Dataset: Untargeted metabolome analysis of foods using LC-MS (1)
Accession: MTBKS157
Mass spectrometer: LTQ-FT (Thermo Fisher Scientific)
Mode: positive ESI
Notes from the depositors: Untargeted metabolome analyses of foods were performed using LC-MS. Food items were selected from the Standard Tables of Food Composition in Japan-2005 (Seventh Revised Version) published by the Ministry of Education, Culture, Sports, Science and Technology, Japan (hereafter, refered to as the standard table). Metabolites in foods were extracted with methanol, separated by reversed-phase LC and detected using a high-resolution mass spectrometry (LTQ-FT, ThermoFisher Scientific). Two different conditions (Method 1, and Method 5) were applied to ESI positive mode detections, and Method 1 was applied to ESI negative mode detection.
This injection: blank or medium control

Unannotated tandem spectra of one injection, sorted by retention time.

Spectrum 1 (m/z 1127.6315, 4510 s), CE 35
686.769 100
694.812 45
1035.257 21
1118.632 65

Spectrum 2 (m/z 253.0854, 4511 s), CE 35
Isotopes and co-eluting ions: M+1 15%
128.888 17
151.000 100
169.188 17
179.035 9
192.982 8
197.095 9
211.208 17
225.070 28
235.236 84
237.951 9

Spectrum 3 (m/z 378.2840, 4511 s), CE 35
133.056 11
144.862 15
181.021 11
279.719 15
288.983 23
336.990 20
342.831 42
360.200 91
361.133 100
362.114 11

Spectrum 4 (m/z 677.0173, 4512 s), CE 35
241.000 15
531.406 100
579.415 31
603.412 42
614.984 49
623.213 36
631.128 16
649.431 37
660.120 15

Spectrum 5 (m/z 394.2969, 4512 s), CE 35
209.029 31
313.151 32
341.286 50
346.340 25
350.341 31
353.057 100
358.308 47
376.075 92
377.369 68
384.941 58

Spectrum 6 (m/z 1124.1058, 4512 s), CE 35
877.908 100
879.143 77
1110.708 49

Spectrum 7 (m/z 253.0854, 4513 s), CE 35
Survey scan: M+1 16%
151.000 100
155.032 6
179.229 9
207.081 6
210.255 4
217.039 14
225.179 11
231.795 6
235.193 44
238.081 22

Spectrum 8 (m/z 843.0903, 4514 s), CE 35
705.081 40
752.527 21
780.640 100
783.461 38
801.546 44
806.180 31
825.688 34
841.562 38

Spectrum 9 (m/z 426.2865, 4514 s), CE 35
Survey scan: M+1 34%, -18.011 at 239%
130.073 18
167.132 17
229.099 21
255.143 29
267.299 21
281.103 19
385.684 65
407.488 17
408.388 100
416.990 90

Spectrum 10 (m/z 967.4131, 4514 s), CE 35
862.539 58
868.331 53
923.702 47
949.456 100

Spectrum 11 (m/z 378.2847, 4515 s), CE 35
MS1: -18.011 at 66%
147.097 9
166.933 30
288.877 22
291.135 24
305.135 9
313.094 10
337.285 19
343.081 50
360.148 63
361.138 100

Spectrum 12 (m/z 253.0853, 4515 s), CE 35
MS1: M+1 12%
123.020 6
151.038 100
169.195 13
186.118 6
211.094 10
217.175 21
225.177 17
235.123 60
238.112 9
239.049 11

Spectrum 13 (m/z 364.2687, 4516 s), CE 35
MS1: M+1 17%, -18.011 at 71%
107.065 20
120.966 11
135.078 34
146.928 14
159.139 11
165.064 16
259.063 12
273.920 14
328.985 23
346.123 100

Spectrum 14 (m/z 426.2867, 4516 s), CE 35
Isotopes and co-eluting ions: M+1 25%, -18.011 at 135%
175.173 9
221.103 18
261.186 14
309.149 14
341.041 10
377.222 15
380.012 18
407.419 58
408.418 100
410.656 12

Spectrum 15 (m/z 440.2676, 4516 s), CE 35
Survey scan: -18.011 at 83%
164.899 12
218.261 6
269.313 14
274.871 29
365.790 16
366.806 7
387.135 16
419.754 15
421.365 27
422.346 100

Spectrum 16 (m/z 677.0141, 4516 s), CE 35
199.843 46
251.964 100
471.877 15
559.356 94
564.480 68
632.341 64
641.534 38
659.294 51

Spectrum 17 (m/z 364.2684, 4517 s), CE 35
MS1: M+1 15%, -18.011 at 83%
121.073 22
147.026 26
187.179 18
215.065 25
259.166 21
263.275 17
277.187 16
329.293 16
346.262 100
350.316 20

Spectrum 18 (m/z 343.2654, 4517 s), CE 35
307.249 4
325.224 100

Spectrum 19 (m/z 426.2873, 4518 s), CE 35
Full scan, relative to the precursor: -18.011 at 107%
135.161 7
152.815 8
189.965 7
198.121 16
349.298 8
353.884 10
368.269 10
377.179 21
380.165 11
408.265 100

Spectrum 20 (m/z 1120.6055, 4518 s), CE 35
354.889 11
509.888 5
518.300 30
583.225 17
720.703 28
990.116 100
1049.111 37
1052.087 56
1077.929 42
1083.249 8

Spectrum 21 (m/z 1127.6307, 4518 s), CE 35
380.934 29
557.746 14
1056.341 100
1106.888 49
1107.934 25
1108.746 65
1109.528 74
1113.865 63

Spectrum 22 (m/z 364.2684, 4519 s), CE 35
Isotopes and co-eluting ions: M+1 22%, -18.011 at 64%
126.964 8
132.977 5
148.975 5
277.135 8
295.122 7
302.034 5
328.243 16
329.107 7
346.167 100
347.248 8

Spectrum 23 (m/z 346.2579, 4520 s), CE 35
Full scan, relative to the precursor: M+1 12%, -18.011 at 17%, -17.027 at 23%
209.006 11
241.143 36
251.301 25
253.189 26
275.323 36
293.311 72
311.247 20
327.235 10
328.242 100
329.205 39

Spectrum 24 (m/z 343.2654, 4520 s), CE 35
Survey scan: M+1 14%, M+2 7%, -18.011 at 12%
307.228 4
325.255 100

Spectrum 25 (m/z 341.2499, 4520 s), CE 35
211.150 3
247.233 3
295.215 3
296.189 3
299.301 3
305.243 7
323.204 100

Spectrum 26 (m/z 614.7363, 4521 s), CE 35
216.254 13
411.366 61
496.393 46
577.547 38
596.145 11
605.062 100

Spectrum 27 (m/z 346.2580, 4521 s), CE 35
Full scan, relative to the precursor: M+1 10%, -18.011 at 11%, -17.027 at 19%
155.067 18
223.059 15
241.267 18
253.098 29
275.217 34
293.180 49
298.324 24
311.187 20
328.163 100
329.069 41

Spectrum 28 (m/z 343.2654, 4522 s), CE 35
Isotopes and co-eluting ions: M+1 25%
307.155 4
325.228 100

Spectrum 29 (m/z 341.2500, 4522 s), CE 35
135.153 3
247.156 6
299.278 2
305.311 8
323.289 100

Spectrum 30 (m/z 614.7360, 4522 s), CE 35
210.775 18
221.242 26
357.846 18
396.368 22
440.704 16
484.380 16
567.857 20
568.760 22
591.811 16
596.258 100

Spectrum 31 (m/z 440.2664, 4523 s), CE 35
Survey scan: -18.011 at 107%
271.213 17
306.202 36
352.222 17
360.214 25
380.462 13
381.968 13
388.880 15
404.389 39
421.815 100
425.721 31

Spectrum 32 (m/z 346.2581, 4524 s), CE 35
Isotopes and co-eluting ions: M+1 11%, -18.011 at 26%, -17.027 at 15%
153.084 14
175.113 18
235.227 14
241.270 39
275.315 100
293.202 69
310.267 37
315.130 15
328.006 95
328.791 13

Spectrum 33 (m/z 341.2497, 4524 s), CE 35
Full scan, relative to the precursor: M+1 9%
135.003 2
169.137 2
217.119 2
247.256 4
253.123 2
305.215 4
323.230 100

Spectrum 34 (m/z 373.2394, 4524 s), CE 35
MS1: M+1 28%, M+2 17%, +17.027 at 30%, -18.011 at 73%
184.940 7
265.203 12
279.206 20
281.278 18
285.195 6
327.310 14
337.348 11
355.296 100
356.259 11
364.966 8

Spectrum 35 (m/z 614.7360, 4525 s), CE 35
287.026 38
386.103 21
438.377 31
509.547 69
543.416 44
559.625 29
561.465 27
573.204 28
596.361 100
605.612 51

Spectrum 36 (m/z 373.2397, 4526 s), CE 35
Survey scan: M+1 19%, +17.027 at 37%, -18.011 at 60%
161.104 7
234.983 5
243.032 6
279.225 10
283.270 8
285.246 16
337.334 12
338.223 6
355.160 100
356.170 11

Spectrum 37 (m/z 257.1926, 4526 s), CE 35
123.089 2
128.834 4
140.969 2
142.899 9
146.924 2
156.933 8
169.070 4
179.157 3
239.167 100

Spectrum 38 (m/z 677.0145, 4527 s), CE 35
399.195 60
401.268 49
468.343 41
506.295 67
599.445 46
617.487 32
630.868 40
641.667 62
648.588 49
658.433 100

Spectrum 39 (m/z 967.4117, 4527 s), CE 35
812.209 18
834.346 100
894.697 32
931.264 17
949.500 21

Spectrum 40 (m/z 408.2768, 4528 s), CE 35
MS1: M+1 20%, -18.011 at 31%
201.165 32
265.296 29
269.104 47
303.334 27
337.222 75
340.796 32
348.142 24
355.016 100
389.903 44
391.188 86

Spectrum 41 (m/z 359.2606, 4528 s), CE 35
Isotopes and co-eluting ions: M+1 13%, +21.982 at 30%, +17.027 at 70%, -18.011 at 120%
210.896 2
244.001 3
251.234 22
255.035 3
291.982 4
323.090 3
338.376 5
341.205 100

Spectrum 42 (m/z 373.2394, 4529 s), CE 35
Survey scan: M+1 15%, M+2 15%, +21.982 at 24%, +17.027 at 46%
196.921 6
243.181 10
279.317 24
281.302 11
285.019 7
329.189 8
341.275 5
355.232 100
356.211 13
364.267 5

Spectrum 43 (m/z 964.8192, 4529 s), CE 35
756.472 4
762.349 10
819.120 100
896.308 18
924.595 23
929.761 17

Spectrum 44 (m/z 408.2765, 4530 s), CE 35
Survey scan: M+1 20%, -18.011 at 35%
268.863 14
320.283 12
323.373 12
337.119 23
341.346 17
352.026 14
355.273 24
362.148 13
373.209 20
390.465 100

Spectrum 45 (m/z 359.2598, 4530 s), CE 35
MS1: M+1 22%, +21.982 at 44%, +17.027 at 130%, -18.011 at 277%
122.983 6
149.090 5
213.068 6
247.276 13
251.225 20
255.045 6
265.155 9
323.300 15
341.317 100
349.883 3

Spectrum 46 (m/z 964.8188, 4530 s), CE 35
674.109 93
846.119 56
914.507 16
933.184 98
955.650 100

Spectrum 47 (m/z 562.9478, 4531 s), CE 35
279.261 22
361.385 21
544.307 23
545.124 100
553.151 48

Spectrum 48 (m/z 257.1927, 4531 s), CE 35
108.989 2
129.039 4
141.121 4
142.886 13
157.072 7
168.954 4
179.192 5
211.139 4
221.222 5
239.165 100

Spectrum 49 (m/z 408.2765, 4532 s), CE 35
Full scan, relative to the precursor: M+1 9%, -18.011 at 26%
265.220 33
270.986 44
337.174 62
355.319 100
358.893 70
366.698 49
373.039 65
389.765 38
391.462 26
399.420 27

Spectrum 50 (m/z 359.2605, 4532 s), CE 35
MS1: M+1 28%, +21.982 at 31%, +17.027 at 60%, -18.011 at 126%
189.038 2
251.139 26
265.312 13
310.263 3
313.254 6
314.997 3
323.198 11
341.217 100
342.000 3

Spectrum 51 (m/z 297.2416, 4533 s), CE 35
169.133 2
197.121 3
221.239 2
237.237 2
239.135 11
243.248 2
251.141 2
261.153 6
279.179 100

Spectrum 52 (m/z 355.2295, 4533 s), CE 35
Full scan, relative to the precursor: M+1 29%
225.138 6
301.187 3
313.723 38
319.265 3
337.181 100

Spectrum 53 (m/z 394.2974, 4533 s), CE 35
164.099 8
168.839 23
259.318 10
306.171 20
349.344 29
357.854 14
362.828 14
367.374 9
376.208 64
377.292 100

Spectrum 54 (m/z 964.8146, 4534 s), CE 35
403.375 36
631.691 15
734.109 30
862.056 47
865.868 28
922.341 22
928.718 62
943.070 77
946.743 37
947.749 100

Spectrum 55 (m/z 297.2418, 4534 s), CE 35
197.005 6
219.118 6
237.093 6
239.228 10
255.316 2
261.297 6
277.175 3
279.138 100

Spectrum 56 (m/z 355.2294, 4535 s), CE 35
224.941 5
261.243 2
313.767 44
331.774 4
332.812 2
337.169 100

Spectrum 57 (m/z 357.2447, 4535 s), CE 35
245.251 4
263.282 7
308.122 2
315.736 11
321.240 6
333.844 3
339.216 100
343.195 3
348.328 3

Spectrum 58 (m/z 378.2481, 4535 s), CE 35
163.152 15
166.907 21
279.176 13
299.830 14
336.930 20
342.832 46
346.782 14
360.111 100
361.196 60
368.810 19

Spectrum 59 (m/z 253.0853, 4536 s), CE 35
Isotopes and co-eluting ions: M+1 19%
144.939 8
150.954 99
154.092 8
182.172 8
182.956 9
197.088 6
211.221 13
217.223 21
235.202 100
238.235 24

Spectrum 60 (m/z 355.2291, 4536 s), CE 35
225.162 4
309.246 2
313.775 42
319.333 3
327.343 2
331.892 3
337.241 100
338.234 3

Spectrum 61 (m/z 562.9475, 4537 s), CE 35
295.084 45
357.000 30
377.133 91
413.010 33
419.381 54
445.280 31
468.014 100
495.486 74
516.300 37
545.752 80

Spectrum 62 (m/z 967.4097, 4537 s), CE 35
443.105 12
461.096 40
632.671 100
669.543 22
876.956 30
914.292 52
931.135 9
959.024 56

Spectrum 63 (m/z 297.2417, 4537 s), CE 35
181.194 2
196.950 4
211.006 4
239.082 15
255.809 4
260.970 4
279.148 100

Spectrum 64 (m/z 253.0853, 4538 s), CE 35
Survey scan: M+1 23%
128.829 12
150.964 100
151.986 7
196.945 11
211.159 8
217.159 20
225.193 14
235.130 67
238.155 30
253.086 80

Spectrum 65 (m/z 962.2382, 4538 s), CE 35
455.249 83
494.037 25
568.028 92
757.927 32
769.044 69
823.377 53
900.794 20
939.289 100

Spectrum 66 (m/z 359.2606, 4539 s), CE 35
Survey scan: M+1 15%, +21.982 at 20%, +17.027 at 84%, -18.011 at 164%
108.985 23
168.995 7
187.233 23
241.232 8
252.247 12
269.294 15
283.339 10
324.830 17
342.249 100
343.007 11

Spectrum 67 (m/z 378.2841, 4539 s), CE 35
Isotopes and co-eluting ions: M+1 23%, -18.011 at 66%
163.180 10
180.794 11
216.956 10
227.207 9
288.884 14
320.208 10
341.984 23
342.928 17
360.335 100
361.277 60

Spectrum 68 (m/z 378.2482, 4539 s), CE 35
146.911 11
195.123 10
277.285 12
287.884 10
289.139 20
295.362 10
329.154 21
337.150 11
360.054 100
361.042 80

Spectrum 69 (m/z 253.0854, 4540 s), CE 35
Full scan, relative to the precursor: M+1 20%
135.107 14
150.972 100
152.123 19
167.204 24
194.105 12
195.071 13
217.163 33
225.086 33
235.195 71
238.053 40

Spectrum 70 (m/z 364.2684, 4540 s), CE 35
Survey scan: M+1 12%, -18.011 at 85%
121.066 11
162.869 17
167.176 13
289.922 12
301.012 12
319.161 12
320.013 43
328.347 12
346.055 100
347.040 35

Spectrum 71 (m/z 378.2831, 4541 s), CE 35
113.145 14
138.881 11
147.064 12
193.167 16
213.055 14
289.051 11
337.045 24
343.094 41
360.168 72
361.107 100

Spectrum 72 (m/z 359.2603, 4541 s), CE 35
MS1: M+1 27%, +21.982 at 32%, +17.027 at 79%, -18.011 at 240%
143.912 20
231.234 19
235.158 36
241.304 28
275.108 62
293.315 31
311.202 36
324.730 36
341.757 100
343.246 38

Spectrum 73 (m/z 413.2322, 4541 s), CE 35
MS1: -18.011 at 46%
241.052 14
257.201 13
269.215 11
270.932 10
283.302 11
311.189 11
354.344 12
367.184 12
372.050 11
395.361 100

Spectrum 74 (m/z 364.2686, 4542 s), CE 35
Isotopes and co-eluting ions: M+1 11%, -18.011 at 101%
138.885 22
149.120 31
177.104 18
195.047 17
276.209 17
318.340 22
320.392 16
328.390 47
329.079 70
346.329 100

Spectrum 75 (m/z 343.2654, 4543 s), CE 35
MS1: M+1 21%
325.261 100

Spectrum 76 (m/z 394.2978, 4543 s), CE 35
300.297 78
314.366 61
325.226 13
345.272 16
353.074 34
376.227 77
377.307 100

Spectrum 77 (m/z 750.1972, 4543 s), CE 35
289.276 53
481.585 88
629.110 45
689.640 33
691.173 68
706.065 77
713.742 100
732.161 46
735.079 36
741.660 50

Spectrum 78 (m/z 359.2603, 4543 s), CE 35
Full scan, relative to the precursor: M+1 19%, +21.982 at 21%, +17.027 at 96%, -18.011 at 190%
193.064 9
252.312 9
275.187 13
293.190 10
311.087 13
315.134 9
324.386 17
328.082 9
342.066 100
342.999 23

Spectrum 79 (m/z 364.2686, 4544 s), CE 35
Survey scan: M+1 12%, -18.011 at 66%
126.955 26
149.076 15
155.120 23
180.988 35
218.856 38
223.238 14
311.081 31
328.146 42
341.178 21
346.106 100

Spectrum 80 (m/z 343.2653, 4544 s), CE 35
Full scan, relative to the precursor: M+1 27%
307.219 4
325.252 100

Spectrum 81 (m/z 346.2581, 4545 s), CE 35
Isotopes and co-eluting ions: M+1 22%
175.075 15
234.922 29
241.077 13
275.253 28
293.157 28
297.180 14
298.374 46
311.100 19
328.126 100
329.028 26

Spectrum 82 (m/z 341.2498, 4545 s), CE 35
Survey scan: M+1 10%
135.013 3
247.241 4
296.273 3
299.357 2
305.332 3
323.368 100

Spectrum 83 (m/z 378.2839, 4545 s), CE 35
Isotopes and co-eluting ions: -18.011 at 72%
181.039 14
201.141 18
216.745 11
289.293 13
292.974 13
342.793 49
351.224 11
359.938 71
361.090 100
370.075 16

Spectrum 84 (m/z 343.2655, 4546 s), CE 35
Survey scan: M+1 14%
307.179 3
325.252 100

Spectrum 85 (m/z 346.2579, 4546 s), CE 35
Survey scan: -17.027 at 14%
197.072 17
199.164 13
253.094 17
275.170 32
293.189 39
310.306 26
311.052 14
327.274 12
328.312 100
329.193 39

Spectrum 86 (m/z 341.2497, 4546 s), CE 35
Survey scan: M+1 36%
135.068 2
247.222 5
295.238 2
296.327 6
298.841 2
305.160 2
323.238 100

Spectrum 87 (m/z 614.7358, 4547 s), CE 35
305.192 38
318.760 35
383.394 43
449.732 30
486.238 27
500.544 67
551.309 45
573.357 100
596.456 94
597.661 25

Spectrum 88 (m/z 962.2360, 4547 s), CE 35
451.512 32
882.496 100
914.078 51
944.637 16
960.078 16

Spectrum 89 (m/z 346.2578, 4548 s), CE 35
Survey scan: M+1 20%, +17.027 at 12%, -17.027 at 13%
151.097 10
223.148 9
235.121 9
263.279 14
275.155 21
293.223 25
296.012 9
328.354 100
329.205 16
337.131 16

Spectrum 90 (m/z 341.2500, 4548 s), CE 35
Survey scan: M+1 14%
245.302 3
247.236 4
296.212 4
305.172 4
323.274 100

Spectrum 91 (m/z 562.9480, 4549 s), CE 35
179.126 35
295.030 24
450.506 34
461.564 20
507.940 39
531.591 17
544.196 100
545.023 45
554.213 27
556.216 18

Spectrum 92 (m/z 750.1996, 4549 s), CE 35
341.103 62
368.284 37
461.039 53
476.157 33
670.758 40
678.188 47
719.020 100
721.994 41
731.602 44
732.274 38

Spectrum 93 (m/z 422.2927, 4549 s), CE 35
215.229 22
261.253 35
265.289 72
337.202 100
355.181 25
371.098 19
373.009 43
380.978 23
391.034 21
405.231 21

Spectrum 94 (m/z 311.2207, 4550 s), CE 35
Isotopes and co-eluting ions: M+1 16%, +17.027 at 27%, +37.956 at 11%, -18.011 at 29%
138.938 3
154.941 2
200.825 2
207.175 2
211.029 3
227.095 2
237.062 3
253.118 8
275.216 16
293.129 100

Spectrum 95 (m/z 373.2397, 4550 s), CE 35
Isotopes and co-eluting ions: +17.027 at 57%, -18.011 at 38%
175.190 5
185.176 3
211.072 6
229.059 7
243.216 3
257.137 4
281.268 16
309.140 4
332.100 5
355.181 100

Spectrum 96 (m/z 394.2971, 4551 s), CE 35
141.090 8
230.291 7
322.143 17
332.787 7
337.830 8
341.315 16
345.185 6
376.195 19
377.361 100
385.382 9

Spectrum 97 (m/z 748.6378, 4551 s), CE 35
386.071 68
430.055 55
476.110 68
509.019 79
553.563 18
684.688 29
707.029 100
727.366 11
730.074 49
731.370 28

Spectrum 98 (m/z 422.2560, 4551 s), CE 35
227.090 26
257.111 26
282.951 22
284.920 23
337.187 77
340.931 24
355.022 32
386.802 41
404.408 66
405.220 100

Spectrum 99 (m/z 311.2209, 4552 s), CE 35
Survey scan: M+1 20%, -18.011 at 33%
253.295 7
265.212 3
275.240 17
293.230 100

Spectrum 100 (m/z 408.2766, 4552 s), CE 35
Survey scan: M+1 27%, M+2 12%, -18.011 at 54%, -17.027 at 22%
185.142 18
265.108 41
281.316 33
323.199 42
337.273 31
355.179 34
363.226 17
365.378 35
390.237 100
391.001 17
